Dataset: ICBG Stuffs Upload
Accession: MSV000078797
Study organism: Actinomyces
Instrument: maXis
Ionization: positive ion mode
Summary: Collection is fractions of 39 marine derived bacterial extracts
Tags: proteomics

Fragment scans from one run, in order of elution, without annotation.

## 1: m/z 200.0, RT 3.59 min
#m/z RA
193.0 395
180.9 388
177.0 381
175.0 381
175.0 862
159.0 611
157.0 870
156.9 395
141.0 999
138.9 884
134.9 381
131.9 439
124.9 424
122.9 999
121.0 697
116.9 783
98.8 395
94.4 381
77.7 345
76.0 381
71.1 417
51.0 352

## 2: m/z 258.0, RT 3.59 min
#m/z RA
252.9 529
246.9 359
237.0 418
234.9 341
229.4 367
225.9 384
218.9 777
216.9 819
213.9 384
212.4 393
210.9 350
203.9 640
200.9 427
198.9 999
182.9 418
182.9 350
160.9 410
157.0 410
147.1 435
141.9 384
130.9 341
98.0 384

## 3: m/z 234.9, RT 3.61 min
#m/z RA
234.9 505
218.9 580
216.9 999
213.4 698
208.9 516
204.9 451
200.9 419
200.9 440
199.9 494
198.9 537
194.4 473
186.9 451
180.9 827
168.9 505
163.8 440
150.9 408
145.9 419
141.0 440
139.7 430
121.0 440
106.0 430
74.4 430

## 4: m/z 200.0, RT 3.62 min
#m/z RA
194.9 253
182.9 247
177.0 442
176.0 247
175.0 999
164.9 327
164.0 373
159.0 431
159.0 304
157.0 740
153.0 379
141.0 517
139.0 488
122.9 396
121.0 276
120.9 494
116.9 276
96.2 253
94.6 247
84.6 253
81.5 316
57.9 304

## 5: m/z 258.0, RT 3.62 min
#m/z RA
254.9 335
253.0 308
236.9 588
234.9 999
233.9 363
231.9 410
218.9 315
216.9 568
204.9 301
199.9 315
198.9 588
195.6 274
190.4 404
180.9 342
149.8 390
139.9 370
127.9 322
125.0 301
99.3 376
97.0 390
63.2 329
61.3 397

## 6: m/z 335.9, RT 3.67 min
#m/z RA
322.9 282
319.9 395
312.9 427
299.9 298
294.9 226
290.9 999
276.9 572
260.9 419
259.9 330
258.9 314
250.9 459
247.4 322
242.9 314
229.4 451
122.0 330
69.0 169

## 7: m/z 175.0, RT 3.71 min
#m/z RA
175.0 452
171.0 310
163.9 294
157.0 836
147.0 268
142.0 263
141.0 321
139.0 999
134.0 258
125.5 247
125.0 321
123.0 410
121.0 273
120.9 458
120.9 273
117.0 258
116.9 431
107.0 273
103.9 305
89.0 252
59.9 242
49.2 247

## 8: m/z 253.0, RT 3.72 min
#m/z RA
253.0 292
234.9 999
218.9 265
217.9 184
216.9 380
205.0 207
200.9 192
198.9 645
198.9 500
198.9 184
190.4 246
186.4 188
180.9 269
172.1 207
165.9 465
163.9 196
158.9 192
156.4 250
156.0 188
98.9 230
54.7 227
47.9 200

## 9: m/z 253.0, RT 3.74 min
#m/z RA
252.9 171
239.9 178
236.9 171
235.0 999
230.9 175
218.9 300
216.9 776
212.6 210
210.9 213
209.0 175
200.9 199
198.9 363
186.9 220
185.6 213
183.9 213
181.9 185
180.9 482
173.9 175
163.9 230
160.0 238
92.8 196
88.0 157

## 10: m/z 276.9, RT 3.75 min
#m/z RA
267.0 232
259.9 218
253.0 228
248.9 195
238.9 209
238.0 223
236.0 205
235.0 339
227.0 218
216.9 190
212.9 283
203.9 205
200.6 195
199.0 232
198.9 999
197.9 186
185.9 200
182.2 209
171.0 232
162.9 223
153.0 223
61.1 195

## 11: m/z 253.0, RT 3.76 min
#m/z RA
252.9 321
239.9 237
234.9 999
216.9 725
214.0 273
208.9 242
200.9 237
198.9 615
195.9 352
194.9 279
183.9 315
182.9 242
175.0 231
172.4 337
168.7 226
157.1 247
157.0 242
155.9 300
140.9 242
139.9 231
133.9 263
127.8 294

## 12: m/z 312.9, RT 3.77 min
#m/z RA
312.9 481
296.9 396
294.9 669
276.9 999
264.9 386
263.9 368
258.9 462
258.9 707
249.8 368
243.9 396
243.4 490
242.9 415
240.9 575
235.0 396
232.9 462
221.9 519
215.0 519
195.0 415
184.9 358
149.1 481
127.9 386
68.0 405

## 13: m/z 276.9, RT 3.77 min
#m/z RA
270.4 631
245.4 434
235.0 594
235.0 999
220.9 462
216.9 405
203.9 452
200.9 490
200.0 434
198.9 754
194.9 481
194.9 405
186.9 556
182.4 396
162.9 500
157.0 443
134.9 698
116.9 698
99.1 415
94.1 528
68.8 519
56.9 434

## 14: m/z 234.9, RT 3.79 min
#m/z RA
235.0 999
217.9 460
216.9 445
212.1 275
210.9 195
208.9 175
200.9 265
198.9 495
198.9 230
188.3 255
187.9 225
184.0 245
180.9 230
176.0 285
175.0 240
166.9 255
158.9 205
155.9 275
155.9 270
150.9 330
132.9 185
130.0 175

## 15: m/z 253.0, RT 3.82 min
#m/z RA
253.0 257
252.9 276
252.9 427
249.2 238
237.6 335
235.9 228
234.9 999
216.9 504
215.0 242
212.9 247
198.9 921
197.8 233
182.9 247
180.9 359
178.9 330
177.9 281
176.5 320
175.0 238
158.9 262
146.0 242
126.1 315
84.8 281

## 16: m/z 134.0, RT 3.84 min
#m/z RA
134.0 977
116.9 586
110.5 695
89.0 999
82.7 847

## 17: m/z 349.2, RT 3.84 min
#m/z RA
349.2 999
338.9 360
321.4 279
306.9 414
302.8 378
294.9 288
293.9 423
271.4 459
265.4 612
248.9 423
247.1 342
246.4 414
243.9 531
243.9 378
214.0 432
211.4 369
184.3 450
142.0 405
139.9 360
71.4 333
58.0 261
57.8 288

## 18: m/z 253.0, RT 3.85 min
#m/z RA
252.9 619
236.9 423
235.9 307
234.9 999
223.9 248
219.9 259
218.9 243
218.9 243
216.9 513
216.8 349
213.9 285
202.9 243
200.9 270
200.9 333
199.9 248
198.9 782
180.9 264
176.9 259
168.9 248
120.9 285
112.9 254
80.0 243

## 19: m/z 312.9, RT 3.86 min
#m/z RA
295.9 173
294.9 693
286.9 224
278.9 153
276.9 999
276.7 229
270.9 148
270.4 158
263.9 235
263.9 214
260.9 265
258.9 918
251.9 250
245.1 184
237.9 316
234.9 255
226.9 316
216.9 280
207.9 214
207.1 163
206.6 153
158.9 148

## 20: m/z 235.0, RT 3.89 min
#m/z RA
235.0 999
218.9 244
217.9 234
216.9 542
215.0 255
205.0 324
203.9 340
198.9 255
180.9 414
178.9 404
170.9 255
169.9 255
168.9 303
160.9 250
157.0 430
150.9 260
134.9 303
121.7 287
101.9 239
95.0 239
91.7 234
79.2 244

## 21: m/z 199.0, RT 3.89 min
#m/z RA
195.0 507
193.0 355
176.0 384
175.0 999
159.0 883
158.0 398
157.0 622
143.1 304
141.0 427
139.9 420
139.0 970
134.9 355
122.9 760
120.9 340
116.9 376
113.0 398
103.2 340
92.5 340
81.0 420
69.9 297
69.3 319
49.7 326

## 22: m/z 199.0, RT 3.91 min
#m/z RA
193.0 349
177.0 228
177.0 340
175.0 597
164.9 223
162.9 247
159.0 223
158.0 398
157.0 999
154.1 271
153.0 296
153.0 252
148.5 267
141.0 388
139.0 732
123.0 257
121.0 398
78.5 218
77.3 213
69.7 228
58.3 262
46.7 310

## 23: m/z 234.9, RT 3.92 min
#m/z RA
234.9 448
218.9 531
216.9 874
212.9 489
208.9 489
206.3 479
201.0 468
200.9 531
199.9 593
198.9 999
198.7 562
184.9 708
180.9 552
172.5 541
171.9 479
168.9 468
160.9 739
139.0 437
134.0 572
107.0 468
60.8 552
46.3 448

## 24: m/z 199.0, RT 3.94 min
#m/z RA
179.9 218
176.9 159
176.0 281
175.0 181
175.0 466
174.9 174
159.0 281
157.0 999
145.0 229
139.0 296
139.0 333
134.9 170
124.5 189
122.9 255
121.0 318
120.1 163
117.0 181
116.9 355
97.2 174
76.3 163
75.3 159
46.5 248

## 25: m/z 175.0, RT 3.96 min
#m/z RA
175.0 151
175.0 291
158.0 187
157.0 156
157.0 999
152.0 198
150.3 83
141.0 219
141.0 166
139.0 224
138.9 255
134.9 187
134.0 286
125.0 177
120.9 349
118.9 224
116.9 245
97.9 36
84.6 260
81.8 193

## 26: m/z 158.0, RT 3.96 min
#m/z RA
152.9 250
144.0 431
143.0 350
135.0 362
135.0 287
134.5 375
134.0 999
125.0 343
120.9 275
118.7 412
117.5 381
116.0 475
107.0 375
100.9 281
99.0 306
97.5 375
90.9 306
88.9 325
88.1 350
76.3 256
62.6 262
57.8 275

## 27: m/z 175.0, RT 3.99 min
#m/z RA
175.0 999
159.0 438
157.0 469
154.9 336
151.4 408
148.9 459
143.0 612
141.0 805
140.0 500
139.0 877
134.0 418
122.9 469
121.0 459
121.0 377
120.9 428
119.0 347
116.9 357
107.0 683
98.0 469
76.9 540
75.3 438
48.2 408

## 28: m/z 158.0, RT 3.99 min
#m/z RA
153.0 549
143.0 999
135.0 637
134.9 637
134.5 176
134.0 736
128.8 450
125.0 637
121.0 571
120.9 472
118.9 318
117.0 406
116.9 505
116.5 626
111.9 187
109.2 351
107.0 450
99.0 637
98.0 801
89.0 560
80.1 505
71.5 110

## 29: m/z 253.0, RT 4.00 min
#m/z RA
252.9 578
239.9 224
238.0 219
236.9 380
235.9 229
235.0 827
227.0 245
217.9 229
216.9 999
215.3 208
200.9 286
199.9 484
199.0 338
198.9 962
180.9 291
177.7 219
167.9 229
165.0 239
158.9 265
132.0 213
63.5 219
45.2 255

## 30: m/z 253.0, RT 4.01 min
#m/z RA
253.0 321
236.9 296
235.0 240
234.9 647
223.9 336
223.0 224
218.9 219
217.9 235
216.9 627
199.9 280
198.9 999
190.2 219
182.9 489
180.9 362
180.5 224
165.9 255
162.3 224
130.4 204
98.0 224
95.0 204
55.8 275
45.5 209

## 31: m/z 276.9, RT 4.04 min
#m/z RA
235.9 631
235.0 691
234.5 443
233.9 330
220.9 353
218.9 383
218.9 338
216.9 999
211.9 323
204.9 353
198.9 706
191.9 360
182.9 421
165.5 466
162.9 413
159.1 436
135.9 458
134.9 473
134.6 323
116.9 390
81.0 428
73.0 443

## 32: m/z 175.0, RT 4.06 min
#m/z RA
175.0 511
171.0 213
157.0 596
143.0 163
141.0 180
140.9 156
139.0 999
134.9 217
134.0 166
128.2 190
127.8 173
121.0 169
118.9 308
116.9 152
116.0 169
111.9 152
99.3 156
91.3 159
88.9 193
78.1 190
58.6 183
50.0 152

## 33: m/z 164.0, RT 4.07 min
#m/z RA
157.4 115
157.0 307
153.0 298
144.0 403
143.0 538
142.0 432
135.0 413
134.6 173
134.5 528
134.0 932
125.1 375
125.0 96
117.0 567
116.0 490
107.0 403
106.0 384
92.5 48
89.0 999

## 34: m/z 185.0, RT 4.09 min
#m/z RA
169.9 280
153.0 273
146.5 333
146.0 326
143.5 266
143.0 799
141.0 300
139.0 360
137.5 293
136.0 346
134.0 866
125.0 380
121.0 293
119.0 266
117.9 320
116.5 346
116.0 659
107.0 999
98.0 380
89.0 313
88.9 373
46.3 260

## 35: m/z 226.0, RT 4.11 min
#m/z RA
204.0 398
185.0 763
177.0 451
175.0 945
173.0 258
167.0 473
165.9 440
157.8 462
157.0 440
157.0 473
153.0 483
143.0 408
139.0 408
123.0 419
116.0 591
112.1 354
105.0 999
102.0 526
86.1 398
63.2 408
55.2 290
48.6 408

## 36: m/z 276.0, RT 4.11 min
#m/z RA
253.0 299
252.9 299
248.9 322
236.9 265
236.0 299
234.9 469
230.9 310
228.1 237
216.9 937
212.9 226
203.7 248
200.9 254
198.9 999
191.9 322
191.9 333
183.9 243
180.9 243
180.5 254
171.6 243
168.9 480
165.9 305
151.9 243

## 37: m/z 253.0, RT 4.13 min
#m/z RA
252.9 500
237.0 166
235.0 999
233.4 166
218.9 191
217.9 171
216.9 569
208.9 337
200.9 215
199.9 215
198.9 629
187.1 187
186.9 175
174.1 183
167.9 199
164.0 215
162.6 195
158.9 187
158.3 179
150.9 162
98.0 162
62.8 166

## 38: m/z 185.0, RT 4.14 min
#m/z RA
176.0 365
173.0 484
157.0 444
155.0 491
143.5 460
143.0 714
136.9 500
135.0 412
134.9 658
134.0 412
134.0 999
126.0 365
125.1 389
125.0 420
121.0 365
116.0 484
107.5 412
107.0 484
98.0 706
62.0 404
58.5 365
50.5 516

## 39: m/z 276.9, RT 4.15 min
#m/z RA
272.0 264
236.0 291
234.9 943
216.9 999
207.9 278
201.9 340
199.9 291
198.9 590
188.2 278
183.9 624
182.9 389
182.0 319
180.9 278
180.9 305
167.9 326
163.1 333
153.0 340
152.0 305
144.9 326
132.9 278
117.9 402
116.9 423

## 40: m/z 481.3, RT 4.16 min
#m/z RA
481.3 396
481.3 999
469.1 305
447.8 256
440.9 330
400.8 132
399.9 405
384.4 339
379.8 264
372.9 487
367.2 223
353.8 396
334.9 272
332.9 305
316.9 289
314.9 339
277.5 248
187.1 289
141.0 231

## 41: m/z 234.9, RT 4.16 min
#m/z RA
235.0 926
217.9 445
216.9 363
216.9 372
213.9 627
208.9 409
200.9 418
198.9 999
196.0 436
194.9 527
181.9 372
180.9 345
177.9 354
168.9 618
160.9 372
141.0 390
135.9 463
120.9 363
120.9 363
118.9 372
116.5 490
54.2 409

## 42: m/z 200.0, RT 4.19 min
#m/z RA
189.0 354
180.9 329
177.0 373
176.0 436
175.0 702
159.0 835
157.0 436
157.0 999
156.1 436
141.0 354
140.0 386
139.0 929
139.0 746
134.9 594
127.6 335
122.9 670
76.8 348
75.6 398
64.1 291
57.9 316
57.5 341
46.0 303

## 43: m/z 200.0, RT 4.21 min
#m/z RA
194.9 212
186.9 240
178.0 380
177.0 362
175.0 203
175.0 312
159.0 393
158.0 203
157.0 999
157.0 457
141.0 407
139.0 741
134.9 203
116.9 208
100.9 226
97.6 267
91.8 230
88.0 235
86.8 199
70.2 194
68.1 221
47.0 285

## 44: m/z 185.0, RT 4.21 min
#m/z RA
173.0 246
164.0 294
157.0 331
147.0 246
144.0 262
143.5 305
143.0 326
141.8 246
136.9 256
134.5 369
134.0 256
134.0 999
128.9 278
125.0 278
123.4 256
121.0 395
116.0 246
107.0 331
100.0 240
98.0 283
89.0 283
82.6 267

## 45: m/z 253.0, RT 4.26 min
#m/z RA
253.0 749
237.0 395
235.9 653
235.0 411
235.0 709
218.9 395
216.9 999
208.9 653
206.9 467
202.9 540
202.9 387
198.9 717
184.9 483
177.0 411
177.0 419
155.9 459
153.3 395
146.0 395
121.0 483
110.1 395
71.9 379
67.2 435

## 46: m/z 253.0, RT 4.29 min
#m/z RA
236.0 150
235.6 135
235.0 999
229.9 147
216.9 138
216.9 266
201.9 250
200.9 172
198.9 677
196.9 138
191.9 157
172.9 172
169.9 150
167.9 260
165.0 163
163.7 150
148.9 141
148.5 175
143.5 153
121.0 153
89.1 160
64.2 135

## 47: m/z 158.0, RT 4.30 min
#m/z RA
141.0 689
136.9 758
134.5 999
134.0 947
125.0 602
116.9 844
108.0 310
58.3 602
54.9 155

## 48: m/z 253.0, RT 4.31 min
#m/z RA
253.0 239
250.9 162
237.0 201
235.9 316
235.0 999
218.9 239
216.9 424
209.0 235
201.9 228
198.9 806
186.9 216
184.9 239
173.0 224
171.9 147
169.0 189
158.9 170
130.5 166
96.1 204
92.7 166
89.6 166
79.7 197
62.2 158

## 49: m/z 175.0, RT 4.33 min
#m/z RA
175.1 278
175.0 350
160.9 350
158.1 391
157.0 381
157.0 999
148.9 412
141.0 474
138.9 124
136.9 288
136.6 185
108.9 443
104.9 309
98.0 773
88.2 391
67.3 227
67.1 237
64.4 536
64.0 371
52.6 155
51.4 412
46.3 443

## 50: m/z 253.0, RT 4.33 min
#m/z RA
236.9 439
235.0 776
231.9 503
231.4 316
229.1 352
218.9 359
218.0 352
216.9 560
205.0 323
203.8 374
198.9 999
195.1 338
190.1 309
180.9 453
176.9 367
171.7 345
168.9 331
154.8 345
146.9 345
122.3 331
88.3 381
45.1 323

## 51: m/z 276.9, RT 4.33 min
#m/z RA
252.9 319
251.0 290
235.0 999
228.9 362
218.9 376
217.1 355
213.4 340
212.9 739
202.0 340
201.9 369
198.9 290
194.9 434
180.9 326
168.8 376
155.0 290
134.9 282
134.9 333
132.4 340
116.9 369
82.9 304
73.3 326
61.3 319

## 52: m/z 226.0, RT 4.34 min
#m/z RA
203.0 272
193.9 413
192.9 537
187.2 281
187.0 256
185.0 999
175.0 339
175.0 388
173.4 677
167.0 363
164.9 380
159.6 314
157.0 636
144.9 330
139.0 479
134.9 330
132.9 297
120.9 380
105.0 305
101.9 297
73.0 380
49.0 446

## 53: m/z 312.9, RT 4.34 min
#m/z RA
300.4 568
296.9 940
295.9 411
294.9 783
293.1 480
290.9 382
286.9 999
279.9 500
279.0 441
276.9 382
269.9 411
263.9 450
260.9 441
260.9 441
258.9 450
255.9 431
232.7 519
224.9 548
202.1 460
198.9 401
161.7 480
135.6 431

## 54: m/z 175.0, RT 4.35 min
#m/z RA
175.0 999
164.0 276
157.0 545
156.5 270
148.9 250
143.0 421
139.3 263
139.0 565
134.9 467
134.5 322
132.8 342
132.1 342
125.0 414
120.9 322
120.9 315
116.0 256
101.0 276
98.0 776
85.1 256
68.3 289
68.1 237
58.3 302

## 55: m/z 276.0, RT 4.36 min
#m/z RA
269.0 226
237.0 245
235.9 309
234.9 735
232.9 264
225.9 226
218.9 258
216.9 303
212.9 271
201.9 284
199.9 999
199.0 354
198.9 528
194.9 239
180.9 309
173.0 219
172.6 322
162.9 271
149.5 316
139.0 348
134.9 271
77.8 284

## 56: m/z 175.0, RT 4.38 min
#m/z RA
175.0 172
175.0 673
173.5 230
165.9 172
160.0 179
157.0 296
157.0 450
155.0 227
153.0 212
143.0 223
139.0 999
137.0 282
134.0 198
131.1 176
125.0 179
123.0 201
122.9 165
121.9 176
116.9 234
96.4 176
88.6 172
48.4 190

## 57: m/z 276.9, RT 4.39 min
#m/z RA
253.0 219
250.0 248
238.4 294
236.0 231
235.0 237
235.0 699
225.9 208
217.0 231
216.9 693
198.9 999
188.0 254
180.9 323
171.0 271
170.1 300
160.9 318
155.2 312
145.0 196
134.9 439
126.3 312
113.7 254
93.1 243
76.4 277

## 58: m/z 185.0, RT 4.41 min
#m/z RA
164.0 292
157.0 317
152.9 280
149.1 305
148.9 268
143.5 372
143.0 743
139.0 548
134.9 274
134.1 347
134.0 975
125.5 292
125.0 323
116.9 512
116.0 999
107.0 451
101.0 323
98.0 256
98.0 256
98.0 384
89.5 360
89.0 347

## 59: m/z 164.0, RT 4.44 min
#m/z RA
164.0 428
148.5 414
146.0 414
143.0 350
134.0 735
129.9 392
125.0 835
123.0 328
120.9 328
118.0 407
116.0 435
108.0 278
107.0 385
98.0 999
89.8 157
66.3 200
47.6 321

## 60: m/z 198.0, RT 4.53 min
#m/z RA
186.9 202
177.0 202
175.5 251
175.0 999
171.5 344
165.5 315
162.9 221
158.0 315
157.0 221
157.0 537
143.1 246
141.0 241
139.0 482
134.9 236
126.9 231
122.9 433
121.0 221
106.1 212
96.6 246
94.6 212
86.9 246
80.9 202

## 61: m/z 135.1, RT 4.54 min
#m/z RA
134.9 534
125.0 465
123.0 86
116.0 999
98.5 947
89.0 293
89.0 224
89.0 431
87.0 637
70.6 792

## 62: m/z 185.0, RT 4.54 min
#m/z RA
175.0 351
172.1 218
171.0 252
155.0 307
144.5 331
143.0 272
138.9 237
135.0 257
134.0 999
127.9 223
125.0 732
120.1 237
116.9 237
116.5 203
116.0 490
112.4 232
108.9 277
108.0 410
107.0 228
102.7 237
98.0 223
54.1 228

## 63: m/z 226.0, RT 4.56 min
#m/z RA
182.9 516
178.0 483
177.0 344
175.9 505
175.0 430
173.0 623
159.0 569
157.0 999
153.0 440
142.7 537
141.0 419
139.0 806
138.9 419
129.3 494
121.0 430
111.8 419
105.0 408
98.0 333
96.9 462
96.9 967
83.5 569
78.4 451
